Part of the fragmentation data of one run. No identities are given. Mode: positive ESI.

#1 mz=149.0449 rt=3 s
Ion m/z | 73.0475 | 75.0267 | 85.9362 | 91.0579 | 93.0373 | 115.9701 | 121.0286 | 121.0649 | 138.9867 | 149.0446
int | 43.9 | 39.7 | 10.3 | 100.0 | 46.0 | 25.6 | 36.2 | 16.9 | 12.2 | 45.3

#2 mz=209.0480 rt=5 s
Ion m/z | 143.9653 | 185.9279 | 190.9432 | 203.9388 | 209.0473
int | 18.5 | 31.3 | 14.1 | 100.0 | 22.9

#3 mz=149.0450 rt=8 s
Ion m/z | 65.0394 | 73.0475 | 75.0266 | 91.0578 | 93.0373 | 115.9698 | 116.9663 | 121.0286 | 131.0319 | 149.0442
int | 10.1 | 43.8 | 22.2 | 100.0 | 44.5 | 21.9 | 10.7 | 27.5 | 8.6 | 45.9

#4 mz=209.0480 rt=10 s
Ion m/z | 131.1073 | 143.9647 | 203.9386
int | 14.0 | 30.8 | 100.0

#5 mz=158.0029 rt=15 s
Ion m/z | 72.0815 | 78.9976 | 97.0080 | 106.9923 | 113.0600 | 116.9720 | 125.0027 | 134.9728 | 148.0184 | 153.0338
int | 4.4 | 7.7 | 37.9 | 17.6 | 4.1 | 3.6 | 100.0 | 6.4 | 3.0 | 3.6

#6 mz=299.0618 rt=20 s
Ion m/z | 91.0578 | 161.0386 | 189.0068 | 189.0336 | 207.0172 | 207.0431 | 257.0594 | 283.0302 | 285.0274 | 299.0624
int | 10.2 | 13.7 | 20.0 | 35.1 | 24.3 | 9.0 | 11.2 | 21.8 | 11.9 | 100.0

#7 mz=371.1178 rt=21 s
Ion m/z | 73.0472 | 91.0579 | 171.0136 | 208.9926 | 227.0030 | 239.0385 | 251.0026 | 281.0515 | 285.0094 | 299.0596
int | 18.6 | 67.8 | 9.9 | 100.0 | 85.4 | 11.3 | 13.4 | 29.4 | 39.4 | 21.6

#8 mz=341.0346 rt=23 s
Ion m/z | 69.0344 | 91.0577 | 106.9600 | 130.9820 | 170.9771 | 184.9924 | 199.0084 | 208.9926 | 224.8409 | 227.0023
int | 7.1 | 15.1 | 6.1 | 21.4 | 9.2 | 12.5 | 48.4 | 100.0 | 10.6 | 53.5

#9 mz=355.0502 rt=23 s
Ion m/z | 73.0475 | 91.0577 | 130.9828 | 199.0095 | 208.9699 | 208.9924 | 223.0090 | 227.0032 | 245.0137 | 285.0097
int | 4.2 | 11.8 | 4.5 | 4.1 | 4.5 | 100.0 | 3.7 | 53.4 | 5.5 | 7.6

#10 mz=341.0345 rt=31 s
Ion m/z | 69.0340 | 91.0577 | 116.9660 | 130.9819 | 153.9983 | 180.9976 | 184.9915 | 199.0081 | 222.0233 | 227.0029
int | 4.0 | 4.2 | 3.8 | 43.2 | 2.1 | 7.6 | 2.1 | 100.0 | 3.9 | 29.4

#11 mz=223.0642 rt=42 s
Ion m/z | 73.0474 | 91.0575 | 121.0647 | 123.0439 | 149.0594 | 177.0547 | 193.0500 | 207.0334 | 209.0122 | 223.0613
int | 13.7 | 15.0 | 9.7 | 16.7 | 13.2 | 19.6 | 9.4 | 12.5 | 9.6 | 100.0

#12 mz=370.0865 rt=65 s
Ion m/z | 107.0493 | 119.8975 | 133.0228 | 243.0099 | 303.0791 | 321.0895 | 329.0591 | 347.0692 | 365.0816
int | 25.1 | 5.6 | 21.9 | 8.3 | 14.3 | 31.5 | 7.7 | 36.1 | 100.0

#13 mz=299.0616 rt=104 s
Ion m/z | 185.0706 | 211.0855 | 223.0869 | 224.8354 | 224.8549 | 249.1014 | 267.1128 | 283.0291 | 285.0277 | 299.0614
int | 6.2 | 9.5 | 32.0 | 6.2 | 7.1 | 12.6 | 84.9 | 15.6 | 14.1 | 100.0

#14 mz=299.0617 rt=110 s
Ion m/z | 86.0967 | 91.0581 | 218.8168 | 218.8437 | 223.0863 | 249.1021 | 267.1126 | 283.0293 | 285.0289 | 299.0616
int | 9.2 | 9.3 | 10.4 | 26.8 | 29.7 | 12.1 | 100.0 | 23.7 | 11.5 | 91.3

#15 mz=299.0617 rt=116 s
Ion m/z | 91.0577 | 211.0865 | 218.8246 | 223.0870 | 249.1012 | 267.1126 | 281.0512 | 283.0303 | 285.0295 | 299.0618
int | 6.2 | 8.2 | 21.3 | 33.1 | 9.2 | 100.0 | 6.2 | 11.7 | 7.6 | 75.5

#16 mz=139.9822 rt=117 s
Ion m/z | 57.9353 | 69.0703 | 80.9457 | 84.0810 | 94.0658 | 95.0496 | 98.9557 | 112.0758 | 116.9662 | 139.9822
int | 2.7 | 3.2 | 21.3 | 2.5 | 3.1 | 2.8 | 4.8 | 5.8 | 100.0 | 53.2

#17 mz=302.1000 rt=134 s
Ion m/z | 74.0968 | 155.0309 | 188.0681 | 192.1020 | 210.1124 | 224.8432 | 238.1073 | 256.1183 | 284.1130 | 302.1000
int | 12.0 | 15.7 | 18.4 | 5.1 | 27.3 | 6.4 | 100.0 | 56.0 | 30.6 | 36.8

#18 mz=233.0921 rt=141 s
Ion m/z | 69.0705 | 130.0652 | 146.0602 | 148.0394 | 149.0710 | 159.0924 | 165.0661 | 187.0864 | 188.0705 | 233.0943
int | 77.6 | 77.0 | 54.4 | 54.7 | 41.7 | 59.3 | 75.9 | 100.0 | 99.6 | 53.0

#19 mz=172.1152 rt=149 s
Ion m/z | 61.0111 | 75.0267 | 79.0216 | 93.0371 | 95.0163 | 107.0528 | 121.0681 | 139.0790 | 144.0820 | 149.0993
int | 10.5 | 40.5 | 14.8 | 100.0 | 4.2 | 7.0 | 88.6 | 4.1 | 4.6 | 21.8

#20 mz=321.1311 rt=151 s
Ion m/z | 86.0966 | 128.1072 | 222.2417 | 275.1405 | 321.1305
int | 4.3 | 11.4 | 13.5 | 3.4 | 100.0

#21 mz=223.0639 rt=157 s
Ion m/z | 73.0475 | 91.0577 | 120.0811 | 121.0846 | 123.0444 | 177.0556 | 177.0748 | 195.1184 | 205.1327 | 223.0616
int | 12.7 | 32.3 | 25.0 | 35.0 | 17.8 | 27.3 | 13.9 | 13.2 | 12.6 | 100.0

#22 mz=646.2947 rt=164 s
Ion m/z | 140.0677 | 154.0840 | 155.0313 | 253.1517 | 254.1001 | 268.1152 | 348.8064 | 358.4288 | 367.1839 | 484.4297
int | 5.7 | 4.4 | 3.9 | 24.6 | 17.8 | 20.0 | 2.7 | 2.6 | 100.0 | 2.8

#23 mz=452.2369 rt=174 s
Ion m/z | 138.0528 | 222.1228 | 224.0891 | 237.1212 | 323.1588 | 337.1737 | 353.1669 | 420.2100 | 434.2259 | 452.2403
int | 15.8 | 4.0 | 6.2 | 5.0 | 29.7 | 5.7 | 4.6 | 100.0 | 7.1 | 4.7

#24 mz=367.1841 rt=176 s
Ion m/z | 140.0684 | 154.0834 | 155.0314 | 213.0656 | 224.0813 | 252.0766 | 253.1524 | 254.1003 | 268.1158 | 367.1825
int | 14.8 | 14.2 | 12.0 | 16.9 | 31.7 | 10.7 | 50.5 | 75.1 | 45.2 | 100.0

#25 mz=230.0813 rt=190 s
Ion m/z | 129.0701 | 156.0809 | 184.0758 | 212.0706 | 230.0815
int | 10.3 | 100.0 | 57.9 | 28.6 | 3.2

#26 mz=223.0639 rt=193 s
Ion m/z | 61.0452 | 83.0689 | 91.0579 | 111.0642 | 139.0586 | 172.0065 | 195.1203 | 207.0340 | 219.2322 | 223.0623
int | 12.2 | 14.4 | 39.4 | 15.6 | 15.8 | 28.1 | 38.1 | 17.5 | 100.0 | 54.8

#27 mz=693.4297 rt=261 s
Ion m/z | 103.9629 | 110.1193 | 114.0237 | 196.0835 | 250.1049 | 303.3223 | 353.2291 | 363.1890
int | 3.3 | 4.4 | 4.6 | 3.5 | 34.6 | 5.7 | 36.2 | 100.0

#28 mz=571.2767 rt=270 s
Ion m/z | 291.0757 | 299.1020 | 309.0862 | 326.1133 | 327.0977 | 361.1724 | 380.1619 | 394.1768 | 412.1869 | 474.2556
int | 13.8 | 12.9 | 100.0 | 12.7 | 41.0 | 12.7 | 13.9 | 37.1 | 66.6 | 18.9

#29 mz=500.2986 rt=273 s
Ion m/z | 113.8412 | 188.0693 | 200.8383 | 303.2210 | 335.2195 | 342.1665 | 353.2287 | 464.2757 | 482.2841 | 500.2979
int | 4.4 | 9.8 | 4.5 | 4.5 | 12.7 | 11.1 | 15.6 | 6.1 | 17.3 | 100.0

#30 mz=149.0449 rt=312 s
Ion m/z | 65.0393 | 73.0473 | 75.0268 | 91.0581 | 93.0375 | 111.0035 | 115.8915 | 121.0290 | 121.0381 | 149.0445
int | 27.5 | 44.4 | 33.8 | 100.0 | 66.6 | 14.0 | 14.7 | 78.7 | 19.3 | 51.0

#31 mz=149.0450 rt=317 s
Ion m/z | 65.0396 | 73.0477 | 75.0270 | 84.9168 | 91.0580 | 93.0374 | 121.0288 | 127.8779 | 140.1419 | 149.0458
int | 17.4 | 37.6 | 27.5 | 10.5 | 100.0 | 34.8 | 63.3 | 15.7 | 11.4 | 32.8

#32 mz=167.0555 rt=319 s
Ion m/z | 50.9019 | 93.0702 | 95.0495 | 125.1077 | 125.9981 | 167.0554
int | 37.9 | 52.0 | 86.8 | 55.6 | 45.5 | 100.0

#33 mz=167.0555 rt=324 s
Ion m/z | 72.0530 | 93.0704 | 95.0493 | 97.0650 | 107.0855 | 121.1017 | 139.1221 | 149.1322 | 167.0553
int | 50.4 | 54.8 | 72.0 | 46.1 | 62.9 | 43.0 | 52.4 | 59.8 | 100.0

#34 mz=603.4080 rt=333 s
Ion m/z | 65.9376 | 89.1086 | 132.8400 | 561.3588 | 603.4083
int | 4.1 | 4.6 | 5.0 | 10.0 | 100.0

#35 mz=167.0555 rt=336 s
Ion m/z | 95.0495 | 107.0854 | 125.1070 | 167.0561
int | 74.4 | 99.9 | 100.0 | 63.5

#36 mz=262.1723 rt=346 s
Ion m/z | 169.0347 | 170.0349 | 171.0140 | 172.0138 | 197.0659 | 198.0667 | 224.1192 | 226.0985 | 252.1506 | 254.1299
int | 69.7 | 77.3 | 52.1 | 55.3 | 51.4 | 100.0 | 63.2 | 99.1 | 86.7 | 44.9

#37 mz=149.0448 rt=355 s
Ion m/z | 50.9581 | 65.0394 | 73.0474 | 75.0268 | 91.0577 | 93.0372 | 121.0286 | 121.0394 | 121.0656 | 149.0451
int | 8.6 | 33.4 | 22.1 | 10.0 | 65.9 | 21.8 | 100.0 | 25.3 | 11.7 | 26.1

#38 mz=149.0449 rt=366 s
Ion m/z | 57.0785 | 65.0391 | 71.0426 | 73.0474 | 91.0576 | 93.0371 | 121.0289 | 121.0382 | 121.1007 | 149.0444
int | 19.5 | 30.1 | 18.9 | 24.9 | 86.0 | 37.4 | 100.0 | 23.3 | 20.3 | 28.6

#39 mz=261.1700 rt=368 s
Ion m/z | 169.0347 | 171.0139 | 195.0868 | 197.0659 | 199.0453 | 223.1183 | 225.0972 | 227.0767 | 251.1494 | 253.1284
int | 100.0 | 63.2 | 27.9 | 99.3 | 45.4 | 44.2 | 76.9 | 27.1 | 56.6 | 29.4

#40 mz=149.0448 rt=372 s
Ion m/z | 54.0349 | 62.9208 | 85.0762 | 91.0575 | 121.0285 | 149.0451
int | 22.9 | 29.8 | 35.5 | 95.7 | 100.0 | 39.2

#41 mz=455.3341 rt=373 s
Ion m/z | 74.0247 | 132.8224 | 455.3335
int | 4.7 | 4.7 | 100.0

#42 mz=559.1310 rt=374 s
Ion m/z | 73.9162 | 107.9176 | 303.3147 | 303.3489 | 559.1314
int | 6.4 | 5.9 | 7.5 | 8.0 | 100.0

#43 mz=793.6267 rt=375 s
Ion m/z | 81.0189 | 94.0263 | 112.8994 | 217.9506 | 217.9763 | 221.1745 | 250.1775 | 303.3345 | 620.9241 | 631.3976
int | 24.1 | 13.8 | 11.2 | 100.0 | 19.5 | 14.1 | 14.8 | 23.8 | 13.6 | 11.2

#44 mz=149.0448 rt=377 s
Ion m/z | 56.4901 | 83.4424 | 92.1630 | 121.0281
int | 37.5 | 37.6 | 39.9 | 100.0

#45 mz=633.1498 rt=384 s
Ion m/z | 116.1485 | 303.3344 | 351.9077 | 633.1499
int | 6.0 | 12.5 | 6.7 | 100.0

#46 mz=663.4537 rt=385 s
Ion m/z | 57.0706 | 303.3359 | 327.0778 | 383.1407 | 439.2025 | 495.2659 | 544.0273 | 551.3276 | 573.0804 | 607.3856
int | 21.4 | 4.9 | 41.5 | 46.8 | 55.2 | 100.0 | 3.9 | 44.4 | 3.8 | 7.7

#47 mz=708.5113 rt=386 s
Ion m/z | 55.0282 | 57.0706 | 220.2475 | 327.0791 | 383.1407 | 439.2031 | 495.2655 | 551.3277 | 607.3920 | 663.4501
int | 4.8 | 17.4 | 3.3 | 22.9 | 43.2 | 68.5 | 100.0 | 52.8 | 37.3 | 7.6

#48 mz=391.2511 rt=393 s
Ion m/z | 253.0740 | 255.0531 | 269.0689 | 281.1053 | 285.0638 | 297.1002 | 313.0949 | 323.1524 | 339.1469 | 391.2509
int | 58.1 | 54.4 | 57.0 | 74.0 | 64.3 | 90.9 | 100.0 | 66.8 | 67.2 | 76.9

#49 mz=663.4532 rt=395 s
Ion m/z | 55.0283 | 57.0705 | 251.0470 | 327.0781 | 383.1406 | 439.2031 | 495.1819 | 495.2653 | 551.3271 | 607.3897
int | 4.6 | 26.6 | 3.5 | 37.2 | 53.4 | 67.0 | 4.3 | 100.0 | 36.1 | 10.4

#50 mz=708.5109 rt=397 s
Ion m/z | 57.0705 | 217.7516 | 229.8396 | 327.0768 | 383.1400 | 439.2024 | 495.2661 | 551.3281 | 607.3869 | 663.4518
int | 15.7 | 58.3 | 7.1 | 24.9 | 46.1 | 72.9 | 100.0 | 63.2 | 42.0 | 9.1

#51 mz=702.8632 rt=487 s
Ion m/z | 84.9182 | 90.9772 | 158.9639 | 204.2387 | 226.9516 | 303.3073 | 303.3412 | 362.9250 | 375.0265 | 557.8862
int | 2.8 | 76.1 | 63.0 | 2.8 | 100.0 | 3.6 | 4.5 | 4.7 | 2.9 | 3.8

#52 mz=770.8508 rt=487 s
Ion m/z | 90.9772 | 158.9641 | 226.9515 | 294.9400 | 362.9252
int | 72.6 | 60.8 | 100.0 | 5.5 | 10.3

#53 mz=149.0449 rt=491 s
Ion m/z | 65.0391 | 73.0471 | 91.0577 | 93.0370 | 121.0283 | 122.0476 | 149.0444
int | 53.0 | 54.1 | 100.0 | 42.1 | 60.7 | 36.6 | 76.8

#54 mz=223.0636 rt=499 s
Ion m/z | 53.0353 | 91.0574 | 92.0570 | 223.0633
int | 40.5 | 86.8 | 45.4 | 100.0

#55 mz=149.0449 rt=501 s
Ion m/z | 65.0393 | 72.9377 | 73.0474 | 75.0267 | 91.0579 | 93.0368 | 121.0284 | 121.0386 | 131.9740 | 149.0448
int | 26.0 | 21.1 | 51.2 | 18.0 | 100.0 | 35.7 | 45.5 | 23.4 | 18.5 | 51.6

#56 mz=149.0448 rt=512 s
Ion m/z | 72.9375 | 73.0472 | 75.0267 | 91.0578 | 93.0368 | 107.9061 | 115.9697 | 121.0284 | 131.9740 | 149.0446
int | 27.6 | 27.2 | 31.8 | 100.0 | 50.1 | 22.9 | 43.9 | 61.0 | 34.8 | 54.6

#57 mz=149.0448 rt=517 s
Ion m/z | 73.0474 | 75.0268 | 91.0581 | 93.0369 | 107.9060 | 115.9703 | 121.0285 | 131.9743 | 143.9267 | 149.0452
int | 41.7 | 23.2 | 100.0 | 41.1 | 24.5 | 41.4 | 48.1 | 19.8 | 23.1 | 48.7

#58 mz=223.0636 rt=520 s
Ion m/z | 73.0472 | 91.0578 | 207.0332 | 223.0633
int | 30.7 | 65.0 | 35.6 | 100.0

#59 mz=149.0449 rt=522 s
Ion m/z | 73.0475 | 75.0267 | 91.0580 | 93.0368 | 107.9061 | 115.9700 | 116.9663 | 121.0285 | 143.9273 | 149.0452
int | 27.5 | 31.9 | 100.0 | 37.7 | 25.5 | 53.0 | 14.2 | 60.6 | 29.6 | 49.6

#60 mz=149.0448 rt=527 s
Ion m/z | 65.0393 | 73.0474 | 75.0269 | 91.0579 | 93.0373 | 115.9703 | 116.9666 | 121.0285 | 143.9276 | 149.0446
int | 15.9 | 34.2 | 23.1 | 100.0 | 42.4 | 40.6 | 16.2 | 38.9 | 17.0 | 53.5

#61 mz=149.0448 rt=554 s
Ion m/z | 65.0393 | 73.0474 | 75.0264 | 91.0578 | 93.0367 | 115.9701 | 116.9666 | 121.0282 | 149.0446
int | 11.6 | 43.6 | 23.8 | 100.0 | 44.4 | 24.2 | 18.5 | 25.5 | 56.2

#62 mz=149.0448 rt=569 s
Ion m/z | 73.0473 | 75.0266 | 91.0579 | 93.0370 | 107.9064 | 115.9702 | 116.9665 | 121.0287 | 121.0391 | 149.0451
int | 35.0 | 26.0 | 100.0 | 49.4 | 11.6 | 20.9 | 11.1 | 26.2 | 12.3 | 50.3

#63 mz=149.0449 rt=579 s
Ion m/z | 65.0391 | 73.0473 | 75.0267 | 91.0579 | 93.0375 | 115.9701 | 116.9666 | 121.0285 | 138.9857 | 149.0447
int | 12.7 | 33.5 | 24.5 | 100.0 | 48.8 | 21.5 | 10.5 | 34.0 | 11.2 | 50.9

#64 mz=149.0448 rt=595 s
Ion m/z | 65.0394 | 73.0473 | 75.0268 | 91.0578 | 93.0374 | 115.9702 | 116.9664 | 121.0286 | 138.9864 | 149.0445
int | 14.2 | 36.6 | 31.2 | 100.0 | 52.1 | 28.8 | 14.7 | 41.2 | 14.4 | 57.7

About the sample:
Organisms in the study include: Botrytis cinerea, Bacillus subtilis
MS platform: Q Exactive HF
Study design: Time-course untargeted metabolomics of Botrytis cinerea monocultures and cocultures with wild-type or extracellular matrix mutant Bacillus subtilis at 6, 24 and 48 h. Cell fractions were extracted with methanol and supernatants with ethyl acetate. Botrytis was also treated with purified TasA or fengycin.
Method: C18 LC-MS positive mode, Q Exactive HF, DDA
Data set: Botrytis-Bacillus - Interaction
Tags: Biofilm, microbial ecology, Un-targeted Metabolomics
